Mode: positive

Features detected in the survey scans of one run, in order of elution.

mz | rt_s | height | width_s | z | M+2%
729.410 | 134 | 5.0e3 | 2 | 1 | -
346.203 | 134 | 4.9e3 | 2 | - | -
379.723 | 134 | 4.6e3 | 3 | 2 | -
126.990 | 134 | 4.4e3 | 35 | - | -
302.687 | 134 | 5.9e3 | 2 | - | -
345.704 | 134 | 5.2e3 | 2 | - | -
585.283 | 134 | 4.9e3 | 3 | - | -
279.701 | 134 | 6.1e3 | 2 | - | -
553.256 | 134 | 6.1e3 | 3 | 3 | -
501.580 | 134 | 5.7e3 | 1 | - | -
185.023 | 134 | 5.7e3 | 48 | - | -
405.705 | 134 | 4.6e3 | 2 | - | -
415.447 | 134 | 4.4e3 | 2 | - | -
449.252 | 135 | 9.3e3 | 1 | 3 | -
273.955 | 135 | 6.4e3 | 7 | - | -
415.192 | 135 | 5.3e3 | 2 | 2 | -
438.720 | 135 | 5.1e3 | 2 | - | -
394.881 | 135 | 4.9e3 | 2 | - | -
142.976 | 135 | 2.1e4 | 24 | - | -
296.517 | 135 | 1.3e4 | 2 | - | -
70.012 | 135 | 5.3e3 | 49 | - | -
444.265 | 135 | 4.2e3 | 3 | - | -
480.260 | 135 | 2.0e4 | 2 | 2 | -
403.877 | 135 | 1.7e4 | 2 | 3 | -
536.802 | 135 | 1.2e4 | 2 | 2 | -
303.161 | 135 | 1.1e4 | 2 | - | -
444.704 | 135 | 8.0e3 | 2 | 2 | -
291.131 | 135 | 6.3e3 | 2 | - | -
407.221 | 135 | 6.2e3 | 2 | - | -
406.727 | 135 | 5.8e3 | 2 | - | -
597.323 | 135 | 5.0e3 | 2 | 2 | -
416.523 | 135 | 4.7e3 | 2 | - | -
257.975 | 135 | 4.6e3 | 3 | - | -
363.711 | 136 | 1.4e4 | 2 | 2 | -
605.316 | 136 | 9.0e3 | 3 | 1 | -
296.806 | 136 | 8.8e3 | 2 | - | -
337.151 | 136 | 5.9e3 | 1 | - | -
605.810 | 136 | 5.7e3 | 2 | 2 | -
270.191 | 136 | 5.5e3 | 3 | - | -
318.176 | 136 | 2.2e4 | 2 | 3 | -
373.725 | 136 | 1.1e4 | 2 | - | -
139.017 | 136 | 7.8e3 | 115 | - | -
374.220 | 136 | 6.1e3 | 2 | - | -
330.824 | 136 | 5.4e3 | 1 | - | -
462.229 | 136 | 5.0e3 | 2 | - | -
502.254 | 136 | 4.2e3 | 3 | - | -
555.791 | 137 | 1.7e4 | 2 | 2 | -
495.731 | 137 | 4.7e3 | 2 | - | -
500.921 | 137 | 1.8e4 | 3 | 3 | -
383.561 | 137 | 9.5e3 | 2 | 3 | -
370.864 | 137 | 7.8e3 | 2 | - | -
181.071 | 137 | 7.6e3 | 2 | - | -
290.171 | 137 | 5.2e3 | 2 | - | -
343.732 | 137 | 4.5e3 | 1 | - | -
385.687 | 137 | 4.3e3 | 3 | - | -
534.609 | 137 | 1.2e4 | 3 | 3 | -
387.295 | 137 | 8.1e3 | 2 | - | -
359.656 | 137 | 7.6e3 | 3 | - | -
415.733 | 137 | 7.4e3 | 2 | - | -
680.358 | 137 | 7.4e3 | 7 | - | -
513.569 | 137 | 5.0e3 | 3 | 3 | -
292.598 | 137 | 4.8e3 | 3 | - | -
579.850 | 137 | 4.3e3 | 2 | - | -
235.106 | 137 | 4.2e3 | 3 | - | -
750.876 | 137 | 4.1e3 | 2 | - | -
446.261 | 138 | 1.4e4 | 3 | - | -
265.686 | 138 | 1.0e4 | 2 | - | -
418.561 | 138 | 8.7e3 | 2 | 3 | -
774.439 | 138 | 6.5e3 | 1 | 1 | -
503.621 | 138 | 5.4e3 | 2 | 3 | -
382.208 | 138 | 5.0e3 | 2 | - | -
385.433 | 138 | 4.9e3 | 2 | - | -
730.476 | 138 | 4.5e3 | 1 | - | -
752.464 | 138 | 4.4e3 | 2 | - | -
244.165 | 138 | 2.2e4 | 2 | 3 | -
239.149 | 138 | 2.2e4 | 2 | - | -
136.062 | 138 | 1.4e4 | 3 | - | -
533.612 | 138 | 9.3e3 | 2 | 3 | -
277.100 | 138 | 8.3e3 | 2 | - | -
392.704 | 138 | 7.3e3 | 3 | - | -
392.957 | 138 | 6.8e3 | 2 | - | -
411.418 | 138 | 6.6e3 | 1 | - | -
320.077 | 138 | 4.7e3 | 2 | - | -
314.365 | 138 | 4.4e3 | 2 | - | -
439.223 | 138 | 1.6e4 | 2 | 2 | -
400.464 | 138 | 1.5e4 | 2 | - | -
441.234 | 138 | 1.4e4 | 2 | - | -
400.716 | 138 | 1.3e4 | 2 | - | -
406.200 | 138 | 1.1e4 | 2 | 2 | -
279.092 | 138 | 7.4e3 | 5 | - | -
299.098 | 138 | 5.5e3 | 2 | - | -
411.217 | 138 | 5.4e3 | 2 | - | -
534.279 | 138 | 4.6e3 | 2 | - | -
353.213 | 138 | 4.2e3 | 4 | - | -
447.245 | 138 | 1.1e4 | 2 | 3 | -
330.200 | 138 | 7.0e3 | 3 | - | -
335.935 | 138 | 5.7e3 | 2 | - | -
446.745 | 138 | 5.1e3 | 1 | - | -
236.999 | 138 | 4.2e3 | 9 | - | -
553.724 | 139 | 6.1e3 | 1 | - | -
